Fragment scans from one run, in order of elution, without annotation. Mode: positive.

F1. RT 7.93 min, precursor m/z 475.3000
strong [>15%]: 57.0704; 251.0468; 307.1088; 363.1719; 364.1753 | weak [<15%]: 63.9112; 76.9526; 84.0435; 117.9131; 134.9815; 265.7365; 419.2318

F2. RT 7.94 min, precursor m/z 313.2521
strong [>15%]: 57.0704; 95.0857; 117.0698; 131.0854; 145.1012; 159.1170; 173.1328; 174.9003; 187.1478; 201.1637; 213.1637; 215.1794; 248.9007; 295.2417; 313.2491 | weak [<15%]: 60.0811; 71.0858; 81.0701; 83.0857; 84.9594; 109.1011; 129.0699; 157.1014; 192.9123; 225.1645; 227.1791; 266.9124; 297.2711

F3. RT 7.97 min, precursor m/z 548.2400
strong [>15%]: 202.9397; 240.9554; 258.9663 | weak [<15%]: 53.0278; 69.9524; 184.9293; 234.9758; 238.9623; 240.9758; 275.0807; 507.2180

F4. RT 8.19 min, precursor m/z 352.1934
strong [>15%]: 307.1348; 309.1506; 311.1661; 327.1617; 329.1771; 347.1881 | weak [<15%]: 56.9427; 70.9582; 72.9374; 81.0700; 88.9683; 90.9478; 128.9637; 132.9577; 144.9585; 151.0204; 165.0364; 251.0729; 263.0953; 267.1041; 277.1096; 281.1211; 300.6910; 305.1155; 310.1545; 325.1466; 330.1811; 352.1940

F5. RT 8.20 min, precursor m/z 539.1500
strong [>15%]: 419.1180; 457.0969; 475.1078; 476.1092; 493.1171 | weak [<15%]: 54.9494; 71.0860; 84.1072; 123.9755; 128.0197; 208.8820; 300.8598; 307.1380; 309.1513; 329.1775

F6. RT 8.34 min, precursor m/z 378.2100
strong [>15%]: 335.1665; 337.1821; 355.1930 | weak [<15%]: 55.9348; 56.9427; 70.9582; 72.9374; 81.0701; 90.9477; 126.9839; 128.9632; 144.9585; 151.0206; 165.0361; 179.0524; 237.0568; 243.0667; 251.0731; 255.0669; 257.0827; 331.1350; 333.1508; 334.1515; 336.1681; 338.1853; 353.1776; 356.1960; 378.2090

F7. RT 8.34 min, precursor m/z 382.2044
strong [>15%]: 132.9955; 172.9901; 176.9854; 183.0480; 187.0060; 191.0009; 197.0631; 201.0217; 205.0167; 339.1622; 341.1780 | weak [<15%]: 144.9954; 147.0112; 155.0164; 159.0113; 169.0313; 174.9906; 185.0105; 189.0055; 203.0211; 211.0792; 215.0373; 219.0330; 241.0538; 243.0685; 257.0842; 340.1848; 342.1818

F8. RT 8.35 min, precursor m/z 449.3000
strong [>15%]: 98.9844; 155.0104; 183.0417 | weak [<15%]: 54.8719; 179.3069; 269.3574

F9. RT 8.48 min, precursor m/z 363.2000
strong [>15%]: 361.1821; 363.1982 | weak [<15%]: 53.0323; 54.9742; 55.9347; 57.0701; 64.0104; 72.9370; 309.1287; 359.1666

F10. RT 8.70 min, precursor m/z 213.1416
strong [>15%]: 121.9566; 129.0477; 131.9299; 145.0429; 149.9404; 195.1317; 213.1420 | weak [<15%]: 61.9590; 72.9376; 88.0760; 90.9033; 113.9637; 130.9584; 148.9686; 159.0994; 167.9520; 172.9570; 179.1012; 197.1102; 208.8834

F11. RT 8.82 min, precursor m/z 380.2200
strong [>15%]: 335.1666; 337.1824; 339.1990; 357.2087 | weak [<15%]: 71.0678; 79.9869; 315.8874; 353.1743; 355.1935; 358.2100; 365.3458; 375.2206

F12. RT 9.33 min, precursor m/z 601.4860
strong [>15%]: 213.0069; 214.9863; 229.0018; 232.9969; 601.4862 | weak [<15%]: 70.0942; 76.0759; 106.1069; 150.9215; 197.0122; 198.9910; 229.0902; 230.0013; 230.9808; 247.0128; 283.0854; 477.7554

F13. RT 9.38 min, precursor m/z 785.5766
strong [>15%]: 184.0735; 785.5760 | weak [<15%]: 69.0332; 86.0963; 122.8961; 229.2323; 543.8196; 604.6929

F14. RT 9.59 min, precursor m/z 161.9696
strong [>15%]: 53.0612; 91.0542; 105.0336; 119.9573; 122.0844

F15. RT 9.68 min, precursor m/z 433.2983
strong [>15%]: 197.0114; 213.0062; 214.9859; 229.0014; 247.0120; 281.1046; 433.2991 | weak [<15%]: 162.1268; 198.9911; 210.9911; 215.9848; 230.0027; 230.9810; 232.9959; 249.9871; 267.0890; 283.0846; 291.2480; 297.1017; 299.0799

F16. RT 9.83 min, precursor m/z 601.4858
strong [>15%]: 213.0068; 214.9858; 229.0015; 247.0121; 601.4824 | weak [<15%]: 132.9127; 197.0120; 198.9909; 210.9916; 215.9859; 230.0013; 230.9808; 232.9967; 248.9915; 267.0911; 281.1063; 283.0854; 297.1007; 299.0778

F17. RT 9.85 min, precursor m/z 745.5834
strong [>15%]: 240.9836; 254.9626; 254.9989; 256.9782; 268.9778; 270.9938; 274.9881; 325.0771; 339.0932; 409.1694 | weak [<15%]: 238.9684; 240.9469; 241.9838; 242.9985; 255.9631; 255.9992; 257.0146; 258.9940; 272.9746; 273.0084; 289.0042; 327.0966; 339.0561; 341.1101; 411.1842; 423.1869; 493.2674; 577.3564

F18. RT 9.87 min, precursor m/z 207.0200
strong [>15%]: 115.9641; 133.9746 | weak [<15%]: 116.9717; 156.9915; 165.9914; 184.0014

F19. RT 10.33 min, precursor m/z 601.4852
strong [>15%]: 198.9905; 213.0061; 214.9858; 229.0018; 232.9973; 247.0123 | weak [<15%]: 91.9524; 94.9282; 122.8988; 135.0587; 147.1750; 197.0110; 230.9809; 267.0898; 281.1056; 283.0855; 435.2760; 447.7830; 490.7223; 555.1577; 601.4882

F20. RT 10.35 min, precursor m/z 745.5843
strong [>15%]: 240.9831; 254.9626; 254.9983; 256.9784; 268.9783; 270.9934; 325.0779; 339.0913; 409.1698 | weak [<15%]: 106.8576; 257.0146; 274.9886; 404.8607; 663.4669; 687.8281

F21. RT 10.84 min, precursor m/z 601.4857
strong [>15%]: 213.0066; 214.9864; 229.0015; 601.4868 | weak [<15%]: 89.9325; 194.9966; 230.0027; 232.9966; 247.0142; 257.9137; 563.8019

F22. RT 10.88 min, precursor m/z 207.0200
strong [>15%]: 115.9642; 133.9746 | weak [<15%]: 116.9727; 156.9908; 165.9910; 184.0016

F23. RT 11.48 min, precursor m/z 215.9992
strong [>15%]: 87.9771; 173.9890 | weak [<15%]: 162.0308

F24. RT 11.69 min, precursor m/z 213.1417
strong [>15%]: 129.0479; 145.0429; 195.1312; 213.1416 | weak [<15%]: 50.9940; 197.1106; 202.0342

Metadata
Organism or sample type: Mus musculus
Acquired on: Q Exactive
Study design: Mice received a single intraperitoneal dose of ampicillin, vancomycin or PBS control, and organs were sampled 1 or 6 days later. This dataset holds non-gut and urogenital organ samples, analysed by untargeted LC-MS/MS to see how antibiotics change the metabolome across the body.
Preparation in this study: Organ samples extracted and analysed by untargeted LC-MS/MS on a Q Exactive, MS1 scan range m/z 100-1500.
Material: lung
Sex: female
Project: ABX 3D Mouse Plates 22-28
Keywords: 3DMouse
